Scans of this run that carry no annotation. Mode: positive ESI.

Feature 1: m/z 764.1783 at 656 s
149.0422=7
158.9648=3
167.0209=4
167.0490=16
169.0425=8
184.0688=15
185.0693=3
209.0327=3
225.0410=9
226.0439=6
226.9398=6
227.0355=4
228.0393=3
239.0928=12
240.0881=8
241.0901=12
242.0891=3
270.9536=3
282.0568=3
299.0007=3
299.0584=24
300.0596=19
301.0588=21
302.0497=5
305.0141=3
346.9643=3
355.0569=3
356.0728=8
357.0633=4
359.0479=6
360.0227=6
361.0143=11
362.0291=5
417.0299=8
418.0225=4
764.1802=100

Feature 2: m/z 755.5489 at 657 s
146.9798=7
149.0423=7
167.0517=38
168.0465=5
221.0741=7
223.0648=4
225.0407=20
227.0210=8
239.0933=53
240.0971=10
281.0492=13
285.0103=15
295.1041=6
299.0598=100
300.0156=4
300.0619=16
301.0493=5
303.0201=5
341.0171=6
344.9811=13
355.0712=21
356.0613=10
359.0217=60
360.0200=12
373.0956=4
415.0361=30
416.0290=7
429.0769=18
430.0908=5
474.9989=7
503.1041=17
618.5673=5

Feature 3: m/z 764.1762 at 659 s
149.0444=12
158.9629=4
167.0465=17
169.0522=7
184.0690=16
225.0385=22
226.9482=13
239.0974=7
240.0992=6
241.0915=10
285.0095=6
287.9903=5
299.0609=33
300.0613=23
301.0574=22
302.0619=9
303.0241=5
304.0306=5
341.0201=6
343.9940=8
345.9992=5
346.9794=10
356.0784=9
357.0667=12
359.0180=17
359.0723=5
360.0217=21
361.0177=11
362.0196=8
415.0212=6
417.0408=10
418.0230=7
475.9900=5
629.5535=5
630.5757=10
764.1826=100

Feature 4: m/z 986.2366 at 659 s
209.0302=4
221.0852=6
225.0452=6
226.0401=8
226.9480=15
227.0426=8
239.0948=33
240.0901=9
285.0026=6
294.9302=5
299.0641=22
300.0555=7
301.0621=10
355.0686=10
356.0202=5
356.0675=7
357.0589=15
358.0557=5
359.0184=12
360.0262=7
361.0210=9
362.0128=5
417.0275=8
418.0205=6
429.0845=11
430.0669=11
431.0753=6
432.0737=4
433.0968=5
503.1093=8
505.1033=7
782.5558=6
850.6712=5
851.6841=10
852.6855=5
986.2316=100

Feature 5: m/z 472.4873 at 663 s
135.0000=15
200.9641=3
472.4851=100

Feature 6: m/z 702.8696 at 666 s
134.9753=4
158.9593=41
225.0195=5
226.8586=8
226.9200=20
226.9490=100
227.9530=5
248.1271=4
278.0981=4
294.9428=6
362.9176=6
430.9188=5

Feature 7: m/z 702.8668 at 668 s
158.9618=45
171.1063=5
173.9281=5
226.9122=11
226.9445=100
227.9456=6
294.9312=7
307.0766=5
319.2198=6
329.1776=5
340.8934=5
362.9429=8
430.8979=5

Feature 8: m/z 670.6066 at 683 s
132.1001=2
134.9960=3
158.9274=3
366.6940=2
603.5543=2
670.6022=100

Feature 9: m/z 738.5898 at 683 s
185.0736=4
670.6044=100
671.6059=50
672.6007=11

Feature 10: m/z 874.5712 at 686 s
158.0168=4
158.9609=100
160.9691=5
226.9462=96
227.9484=5
670.5924=30
671.6074=19
672.6175=6
673.6095=5

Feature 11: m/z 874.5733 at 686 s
158.9608=91
176.9649=4
226.9011=8
226.9482=100
670.5508=11
670.6156=45
671.6200=14
672.6115=5

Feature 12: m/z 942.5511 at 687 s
158.9593=51
226.8992=8
226.9475=100
227.9443=6
294.9357=15
670.5612=11
670.6138=15
671.6219=15
672.6207=5

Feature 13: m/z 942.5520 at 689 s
158.9633=20
226.9493=100
294.9183=8
511.4022=4
670.6168=26
671.6202=10

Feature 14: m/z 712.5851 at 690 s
644.4108=6
644.4675=7
644.5941=100
645.4278=5
645.5956=57
646.5680=8
646.6107=14
647.6079=5

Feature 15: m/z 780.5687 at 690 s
146.9783=8
644.4355=5
644.4816=10
644.5959=100
645.5908=45
646.5908=10
723.4957=5

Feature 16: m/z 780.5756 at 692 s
146.9737=5
644.3956=5
644.5974=100
645.4991=4
645.5952=38
646.6050=12

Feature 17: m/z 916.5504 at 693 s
158.9599=39
159.9678=5
226.9470=100
227.9546=5
294.9382=12
644.5964=17
645.6016=8
782.5651=4

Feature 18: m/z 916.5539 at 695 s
107.9692=4
158.9634=40
226.9505=100
227.9488=8
271.9861=5
294.9183=7
294.9389=12
644.5964=17
645.5981=5
723.4931=5
781.1970=4
782.5768=6
848.6740=6

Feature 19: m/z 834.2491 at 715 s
146.9795=5
167.0521=26
168.0527=6
169.0477=5
221.0844=9
225.0403=31
226.9493=25
239.0939=80
240.0923=19
241.0912=14
242.0869=7
281.0439=10
285.0111=10
295.1049=5
299.0612=77
300.0573=25
301.0609=15
341.0186=5
344.9781=13
355.0682=100
356.0693=34
357.0002=5
357.0656=29
359.0268=28
360.0228=11
373.0779=14
374.0779=12
414.9701=5
415.0367=22
416.0384=7
417.0263=9
419.0036=12
420.0079=5
429.0865=15
504.1090=7
649.5126=10

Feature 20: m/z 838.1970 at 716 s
158.9582=9
167.0532=20
169.0512=4
225.0429=14
226.0396=4
226.9463=78
227.0352=9
227.9363=4
239.0963=11
240.0956=12
241.0909=14
242.0965=4
281.0451=4
282.0611=4
285.0131=5
294.9374=11
299.0570=23
300.0623=10
301.0471=10
346.9762=4
355.0679=30
356.0734=20
357.0662=21
358.0529=11
359.0303=6
359.0728=4
360.0155=5
361.0220=7
362.0197=4
362.9210=12
373.0760=5
415.0410=7
430.0912=4
430.9142=10
498.8960=4
838.1987=100

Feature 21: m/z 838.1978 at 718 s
149.0378=6
158.9625=3
167.0454=7
168.0487=4
225.0409=4
226.9486=37
227.0352=5
239.0385=3
239.0855=13
240.0907=12
241.0835=9
285.0007=7
287.0066=4
294.9258=7
298.0148=3
299.0553=14
300.0649=7
301.0557=7
302.0659=3
302.9973=3
344.9769=3
355.0678=14
356.0691=17
357.0611=17
358.0577=7
359.0255=9
360.0297=3
362.8781=3
362.9224=14
375.0802=3
415.0263=4
417.0306=4
419.0344=3
430.8699=3
430.9044=6
838.1959=100

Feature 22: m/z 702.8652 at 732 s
158.9596=23
226.9490=100
227.9491=4
294.9355=5
362.9232=10

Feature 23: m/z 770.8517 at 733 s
158.9603=19
226.9482=100
227.9531=6
294.9385=5
362.9225=18
430.9123=11

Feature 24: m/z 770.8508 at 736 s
158.9608=15
184.0697=7
226.9498=100
362.9243=15
430.9180=8

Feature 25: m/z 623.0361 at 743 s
125.9839=6
204.9758=5
247.9334=4
248.9294=4
287.9453=6
289.9429=14
290.0049=4
290.9309=5
309.9536=4
331.9543=16
333.9424=5
349.9704=6
351.9583=8
353.9672=7
371.9668=8
373.9561=6
393.9669=22
395.9714=7
411.9814=6
413.9350=6
413.9806=22
415.9701=14
416.9592=5
455.9898=16
457.9694=6
475.9893=25
477.9894=41
478.9719=7
539.8770=7
540.0059=100
540.9400=4
541.0068=10
542.0111=5
558.0132=27
559.0164=4
623.0328=94

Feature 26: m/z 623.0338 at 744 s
168.0000=4
245.9527=4
267.9401=4
269.9367=8
287.9436=6
289.9433=8
307.9528=5
309.9474=7
311.9520=6
329.9452=5
331.9495=13
333.9470=4
351.9644=9
373.9595=7
393.9686=25
395.9561=7
413.9786=14
415.9719=16
455.9887=21
457.9672=6
458.0056=6
475.9966=20
477.9872=46
478.9842=5
539.8980=7
540.0046=100
541.0087=13
557.9498=6
558.0174=34
559.0122=7
623.0324=94

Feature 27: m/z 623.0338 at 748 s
125.9868=4
288.9334=4
289.9416=12
290.9305=4
291.9346=5
329.9593=7
331.9521=17
333.9525=6
351.9606=10
352.9459=4
353.9520=5
371.9671=5
373.9529=4
393.9696=26
394.9709=4
395.9678=5
413.9720=16
415.9646=13
455.9875=23
457.9768=8
475.9897=26
477.9895=45
478.9882=6
540.0048=100
541.0100=20
557.9575=5
558.0143=38
623.0320=87

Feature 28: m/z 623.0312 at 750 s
125.9854=6
245.9356=4
247.9298=5
267.9424=6
269.9226=4
287.9449=5
289.9383=9
290.9236=7
291.9307=5
292.9203=5
331.9526=20
351.9598=10
352.9404=6
353.9510=7
373.9594=9
391.9745=5
393.9678=29
395.9637=5
413.9766=14
415.9695=19
416.9472=4
455.9359=5
455.9868=18
457.9845=8
475.9946=26
477.9294=6
477.9905=42
478.9885=5
540.0061=100
541.0102=9
558.0123=33
559.0230=5
602.0194=4
623.0351=89

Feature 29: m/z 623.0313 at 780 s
125.9884=5
274.9344=4
287.9464=5
289.9428=7
290.9275=4
291.9369=6
329.9596=4
331.9527=12
351.9574=10
353.9532=6
393.9684=22
395.9684=4
413.9761=18
415.9695=16
455.9864=21
457.9826=6
475.9934=25
477.9881=39
478.9848=7
540.0052=100
541.0096=13
558.0164=38
623.0317=87

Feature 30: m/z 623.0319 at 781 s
204.9718=4
269.9387=5
289.9429=7
290.9306=5
291.9355=4
311.9447=4
331.9552=13
351.9533=11
391.9769=4
393.9703=30
395.9683=5
413.9756=15
415.9712=14
416.9635=4
455.9844=21
457.9854=6
475.9903=22
477.9904=36
478.9880=5
540.0068=100
541.0102=13
558.0151=35
623.0328=94

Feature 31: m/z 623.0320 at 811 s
125.9879=6
269.9337=5
287.9460=6
289.9446=8
290.9255=5
291.9324=4
311.9485=4
329.9579=4
331.9514=13
351.9583=9
353.9508=5
373.9652=4
393.9694=23
395.9666=6
413.9779=18
415.9691=13
416.9621=5
455.9845=18
457.9844=6
475.9929=26
477.9881=40
478.9932=5
540.0064=100
541.0135=11
558.0191=33
559.0194=5
623.0350=93

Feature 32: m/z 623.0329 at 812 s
269.9378=6
287.9413=4
289.9427=6
290.9289=4
331.9535=10
333.9492=5
351.9595=8
353.9529=5
373.9650=4
393.9692=20
413.9769=13
415.9720=14
455.9876=22
457.9849=7
475.9943=25
477.9888=36
478.9796=4
540.0073=100
541.0109=12
558.0186=30
623.0314=84

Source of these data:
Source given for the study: animalia
Mass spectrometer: maXis
Preparation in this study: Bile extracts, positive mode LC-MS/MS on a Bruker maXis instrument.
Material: bile
Method: positive mode LC-MS/MS, maXis
Dataset: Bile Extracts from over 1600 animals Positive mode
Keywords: Bile Acids, Animals, Bile Salts
Repository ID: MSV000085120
